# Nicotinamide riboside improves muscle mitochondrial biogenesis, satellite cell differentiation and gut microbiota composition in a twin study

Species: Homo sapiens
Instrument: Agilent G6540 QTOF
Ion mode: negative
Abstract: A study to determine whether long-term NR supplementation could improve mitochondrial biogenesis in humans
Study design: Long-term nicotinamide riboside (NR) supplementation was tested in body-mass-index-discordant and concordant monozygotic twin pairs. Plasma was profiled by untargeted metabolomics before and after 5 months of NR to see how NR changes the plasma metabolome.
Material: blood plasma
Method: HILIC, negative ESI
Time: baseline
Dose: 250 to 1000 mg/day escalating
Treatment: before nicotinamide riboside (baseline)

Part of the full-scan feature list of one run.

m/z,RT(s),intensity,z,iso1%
332.998,708,1.1e3,-,-
545.001,708,1.1e3,-,-
278.989,708,9.9e2,-,-
670.995,708,9.0e2,-,-
528.994,708,1.3e3,-,-
626.997,708,1.2e3,-,-
342.994,708,1.2e3,-,-
845.003,708,1.0e3,-,-
856.997,708,8.5e2,-,-
428.998,709,1.3e3,-,-
985.013,709,8.4e2,-,-
373.000,709,1.3e3,-,-
619.005,709,1.1e3,-,-
822.998,709,9.8e2,-,-
893.006,709,9.3e2,-,-
291.006,709,9.2e2,-,-
223.001,709,8.4e2,-,-
368.987,710,1.3e3,-,-
590.992,710,1.2e3,-,-
312.986,710,1.1e3,-,-
540.993,710,1.1e3,-,-
712.995,710,1.0e3,-,-
1153.012,710,9.4e2,-,-
887.011,710,9.2e2,-,-
905.004,710,8.5e2,-,-
620.998,711,1.3e3,-,-
370.995,711,1.3e3,-,-
416.998,711,1.3e3,-,-
624.998,711,1.2e3,-,-
795.005,711,1.1e3,-,-
805.003,711,1.1e3,-,-
726.996,711,1.1e3,-,-
230.989,711,1.3e3,-,-
378.996,711,1.3e3,-,-
791.004,711,1.2e3,-,-
801.004,711,1.1e3,-,-
448.999,711,1.1e3,-,-
328.993,711,9.7e2,-,-
894.999,711,8.5e2,-,-
437.003,712,1.3e3,-,-
496.996,712,1.3e3,-,-
575.009,712,1.2e3,-,-
434.999,712,1.1e3,-,-
366.993,712,1.0e3,-,-
312.994,712,1.0e3,-,-
442.998,713,1.3e3,-,-
671.004,713,1.2e3,-,-
380.997,713,1.2e3,-,-
899.006,713,1.1e3,-,-
600.992,713,1.0e3,-,-
793.006,713,1.0e3,-,-
484.999,713,1.2e3,-,-
622.997,713,1.2e3,-,-
773.011,713,1.0e3,-,-
759.010,713,9.3e2,1,58
316.994,714,1.3e3,-,-
298.995,714,1.3e3,-,-
640.999,714,1.3e3,-,-
709.003,714,1.2e3,-,-
286.994,714,1.1e3,-,-
809.008,714,1.1e3,-,-
819.003,714,1.1e3,-,-
897.004,714,1.0e3,-,-
691.011,714,1.0e3,-,-
282.996,714,8.7e2,-,-
743.002,714,1.1e3,-,-
871.009,714,1.0e3,-,-
849.004,714,1.0e3,-,-
724.995,715,1.2e3,-,-
595.000,715,1.2e3,-,-
560.999,715,1.1e3,-,-
797.004,715,1.0e3,-,-
312.989,716,1.3e3,-,-
596.996,716,1.3e3,-,-
667.001,716,1.2e3,-,-
288.996,716,1.1e3,-,-
460.998,716,1.1e3,-,-
759.000,716,8.8e2,-,-
588.992,716,1.2e3,-,-
474.997,716,1.2e3,-,-
428.992,716,1.1e3,-,-
713.007,716,1.1e3,-,-
772.997,716,9.6e2,-,-
544.994,717,1.3e3,-,-
402.994,717,1.2e3,-,-
334.996,717,1.2e3,-,-
723.002,717,1.2e3,-,-
861.005,717,1.1e3,-,-
978.998,717,9.0e2,-,-
685.000,717,1.2e3,-,-
442.996,717,1.2e3,-,-
272.993,717,9.5e2,-,-
462.992,718,1.3e3,-,-
254.990,718,1.0e3,-,-
911.006,718,8.9e2,-,-
1051.010,718,8.8e2,-,-
676.998,719,1.3e3,-,-
570.998,719,1.2e3,-,-
399.001,719,1.0e3,-,-
995.008,719,8.9e2,-,-
328.997,719,8.7e2,-,-
731.001,719,1.3e3,-,-
632.997,719,1.3e3,-,-
258.999,719,1.2e3,-,-
777.005,719,1.2e3,-,-
334.987,719,1.1e3,-,-
889.006,719,1.0e3,-,-
989.007,719,1.0e3,-,-
971.006,719,9.7e2,-,-
414.994,720,1.3e3,-,-
568.999,720,1.3e3,-,-
588.996,720,1.3e3,-,-
678.994,720,1.3e3,-,-
923.007,720,1.1e3,-,-
284.997,720,1.1e3,-,-
793.001,720,1.1e3,-,-
997.007,720,8.4e2,-,-
606.997,720,1.3e3,-,-
242.989,720,1.2e3,-,-
761.002,720,1.2e3,-,-
821.008,720,1.1e3,-,-
321.002,720,1.1e3,-,-
278.991,720,1.0e3,-,-
240.990,720,9.7e2,-,-
822.996,720,8.4e2,-,-
1007.007,720,8.3e2,-,-
927.006,721,9.3e2,-,-
877.013,721,9.1e2,-,-
806.995,721,9.1e2,-,-
480.998,722,1.3e3,-,-
246.983,722,1.2e3,-,-
829.009,722,1.1e3,-,-
765.002,722,1.0e3,-,-
614.998,722,1.3e3,-,-
247.000,722,1.2e3,-,-
332.998,722,1.1e3,-,-
439.000,722,1.1e3,-,-
665.007,722,1.1e3,-,-
460.992,722,1.0e3,-,-
1001.010,722,8.9e2,-,-
907.006,723,1.0e3,-,-
691.000,723,1.0e3,-,-
310.995,723,9.4e2,-,-
312.992,724,1.3e3,-,-
699.000,724,1.3e3,-,-
704.998,724,1.3e3,-,-
577.002,724,1.2e3,-,-
643.004,724,1.2e3,-,-
847.002,724,1.0e3,-,-
857.005,724,9.6e2,1,54
403.000,724,1.2e3,-,-
426.996,724,1.2e3,-,-
290.998,724,1.1e3,-,-
634.994,724,1.1e3,-,-
807.006,724,1.1e3,-,-
442.990,724,9.9e2,-,-
428.998,724,9.8e2,-,-
380.991,724,9.8e2,-,-
747.011,724,8.8e2,-,-
812.996,724,8.5e2,-,-
563.000,725,1.3e3,-,-
426.988,725,1.3e3,-,-
839.008,725,1.1e3,-,-
803.006,725,9.5e2,-,-
882.999,725,8.9e2,-,-
360.996,725,1.3e3,-,-
392.992,726,1.3e3,-,-
250.996,726,1.3e3,-,-
561.002,726,1.3e3,-,-
665.000,726,1.2e3,-,-
598.996,726,1.2e3,-,-
274.994,726,1.1e3,-,-
805.005,726,9.4e2,-,-
905.000,726,9.1e2,-,-
224.996,726,8.4e2,-,-
897.013,726,8.3e2,-,-
693.001,727,1.3e3,-,-
352.992,727,1.1e3,-,-
260.998,727,9.0e2,-,-
959.004,727,8.7e2,-,-
769.003,727,1.2e3,-,-
801.008,727,1.0e3,-,-
719.008,727,8.5e2,-,-
590.999,728,1.3e3,-,-
733.003,728,1.2e3,-,-
280.984,728,1.0e3,-,-
789.004,728,9.9e2,-,-
330.988,728,9.1e2,-,-
342.987,728,1.3e3,-,-
399.000,728,1.2e3,-,-
339.001,728,1.1e3,-,-
606.996,728,1.1e3,-,-
909.004,728,9.6e2,-,-
576.996,729,1.3e3,-,-
366.995,729,1.2e3,-,-
460.991,730,1.3e3,-,-
594.996,730,1.3e3,-,-
530.999,730,1.3e3,-,-
450.998,730,1.3e3,-,-
790.996,730,1.2e3,-,-
